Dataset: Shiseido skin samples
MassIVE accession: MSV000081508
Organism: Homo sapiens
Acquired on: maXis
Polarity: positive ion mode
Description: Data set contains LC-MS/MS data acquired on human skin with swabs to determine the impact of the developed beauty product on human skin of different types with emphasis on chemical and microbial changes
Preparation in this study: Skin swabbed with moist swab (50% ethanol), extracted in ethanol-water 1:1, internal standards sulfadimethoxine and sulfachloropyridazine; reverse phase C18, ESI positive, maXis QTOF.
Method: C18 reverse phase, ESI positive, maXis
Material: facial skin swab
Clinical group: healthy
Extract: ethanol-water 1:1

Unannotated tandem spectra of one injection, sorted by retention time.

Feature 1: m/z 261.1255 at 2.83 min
mz = [259.0945, 258.9822, 247.0419, 244.1731, 237.0887, 226.9629, 224.9972, 218.1628, 205.9146, 167.0273, 149.0361, 129.1015, 89.0611]
rel_int = [67, 29, 41, 44, 100, 49, 53, 62, 71, 45, 49, 51, 92]

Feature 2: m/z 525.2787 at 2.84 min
mz = [523.2899, 510.2787, 495.8175, 482.2927, 469.2411, 458.1165, 457.2837, 452.1931, 428.9983, 428.4723, 419.8358, 396.8669, 393.4158, 388.8946, 387.1266, 385.2210, 383.7663, 367.9559, 356.9720, 328.1935, 265.0818, 227.0835, 184.0578, 168.0885, 133.0813, 129.0991, 123.0428, 115.1089]
rel_int = [84, 47, 56, 100, 44, 43, 71, 55, 53, 79, 42, 84, 59, 54, 62, 59, 49, 49, 48, 42, 41, 45, 73, 41, 51, 59, 52, 42]

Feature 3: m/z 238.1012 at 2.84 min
mz = [219.0534, 219.0163, 215.9251, 192.1017, 183.0554, 178.1164, 178.0654, 173.0560, 136.0079, 133.0875, 115.0033, 89.0622]
rel_int = [86, 44, 28, 100, 35, 43, 40, 70, 30, 56, 36, 46]

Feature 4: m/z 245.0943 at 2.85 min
mz = [245.0982, 227.0820, 224.9884, 224.0579, 222.9238, 222.0908, 220.9388, 210.1514, 210.0479, 209.2325, 205.0983, 200.9668, 182.1201, 162.0661, 129.0363, 120.9867]
rel_int = [100, 12, 6, 16, 4, 7, 11, 14, 14, 4, 8, 7, 7, 10, 2, 1]

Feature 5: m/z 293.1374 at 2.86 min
mz = [293.1415, 282.9586, 282.8863, 278.0999, 277.0900, 271.1282, 263.1080, 262.1211, 251.0809, 249.1184, 240.1100, 233.0689, 231.0523, 227.1058, 218.0949, 207.0488, 205.0885, 196.0860, 189.0420, 187.0251, 183.0750, 175.0931, 166.0889, 161.0628, 152.0600, 133.0872, 101.0599, 89.0602]
rel_int = [100, 1, 1, 1, 4, 13, 1, 2, 5, 8, 2, 5, 1, 3, 3, 2, 3, 1, 3, 1, 1, 1, 2, 2, 2, 1, 2, 1]

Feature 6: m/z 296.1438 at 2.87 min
mz = [294.1482, 294.1025, 286.1453, 276.9326, 273.1288, 242.1521, 235.0452, 233.0686, 202.1042, 196.9659, 193.0877, 193.0523, 185.0881, 184.1275, 179.0243, 174.0676, 153.0930, 149.0384, 133.0863, 123.1139, 113.0199, 95.0840]
rel_int = [100, 17, 32, 13, 18, 12, 18, 12, 12, 18, 9, 12, 23, 16, 9, 18, 21, 11, 8, 11, 13, 16]

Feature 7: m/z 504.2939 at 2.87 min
mz = [502.2027, 501.2216, 489.1935, 488.2734, 487.2665, 474.5249, 470.5262, 466.9775, 462.2233, 416.2461, 409.2837, 408.9734, 407.8631, 406.8996, 388.8931, 383.0590, 360.3062, 350.8761, 340.9362, 329.8749, 326.0936, 302.8621, 291.9751, 245.1841, 225.1755, 183.1561, 177.1092, 157.0446]
rel_int = [66, 38, 47, 40, 100, 67, 40, 49, 38, 52, 52, 42, 51, 72, 40, 74, 43, 32, 68, 67, 55, 45, 67, 43, 55, 40, 60, 71]

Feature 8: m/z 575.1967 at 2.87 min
mz = [573.3263, 572.3228, 571.3156, 568.8094, 556.2840, 547.5276, 544.7905, 543.2776, 533.5490, 503.3172, 444.0556, 443.1717, 442.4735, 442.2761, 428.0786, 405.9704, 395.8696, 390.8671, 378.7794, 364.4002, 332.1766, 312.8254, 288.0748, 233.0926, 181.0564]
rel_int = [29, 100, 10, 5, 4, 8, 6, 6, 5, 6, 5, 3, 5, 4, 5, 4, 5, 5, 3, 3, 3, 5, 5, 3, 4]

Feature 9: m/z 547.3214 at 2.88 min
mz = [504.3091, 503.3053, 460.2823, 459.2770, 442.2701, 415.2557, 397.2422, 375.4600, 371.2212, 354.2220, 353.2151, 351.2076, 327.2024, 309.1875, 284.1765, 283.1715, 265.1630, 239.1489, 221.1381, 179.1129, 178.1159, 177.1111, 175.0978, 134.0908, 133.0846, 90.0634, 89.0600, 87.0453]
rel_int = [5, 18, 5, 13, 4, 3, 6, 3, 6, 3, 5, 3, 12, 7, 5, 17, 7, 3, 27, 4, 4, 75, 7, 10, 100, 3, 37, 4]

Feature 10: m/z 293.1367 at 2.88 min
mz = [278.1030, 277.0959, 271.1281, 259.0824, 251.0787, 249.1180, 249.0349, 240.1152, 234.0689, 233.0692, 229.8825, 227.0992, 211.0504, 207.0443, 205.0871, 196.0842, 189.0419, 183.0839, 178.1167, 177.1110, 174.0701, 169.1007, 163.0025, 162.0634, 161.0639, 157.0839, 90.0635, 89.0628]
rel_int = [13, 29, 100, 7, 13, 17, 8, 16, 10, 12, 8, 8, 8, 8, 19, 16, 10, 10, 8, 8, 9, 8, 7, 8, 14, 14, 6, 25]

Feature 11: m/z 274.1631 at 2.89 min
mz = [274.1624, 265.0590, 257.0934, 236.9752, 234.9481, 225.0721, 218.9345, 216.9335, 209.0453, 183.0502, 181.0494, 178.1109, 177.1097, 141.0662, 139.0687, 138.0977, 133.0860, 124.0758, 102.0651, 89.0764, 89.0622, 88.0412]
rel_int = [12, 32, 17, 38, 34, 25, 21, 30, 29, 39, 28, 12, 100, 40, 39, 57, 86, 46, 51, 44, 85, 37]

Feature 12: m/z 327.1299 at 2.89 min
mz = [327.1314, 321.1107, 321.0724, 308.9071, 304.1325, 281.1039, 278.0981, 277.0944, 272.8947, 266.0362, 245.1496, 237.0319, 235.8985, 234.0727, 233.0745, 229.0376, 227.0824, 221.9824, 221.0880, 197.1104, 189.0375, 182.0471, 181.0473, 171.0387, 156.0602, 154.0586, 151.0386, 133.0847]
rel_int = [12, 16, 7, 8, 100, 13, 8, 27, 9, 7, 13, 11, 17, 10, 12, 9, 8, 11, 9, 11, 11, 9, 21, 12, 12, 7, 7, 9]
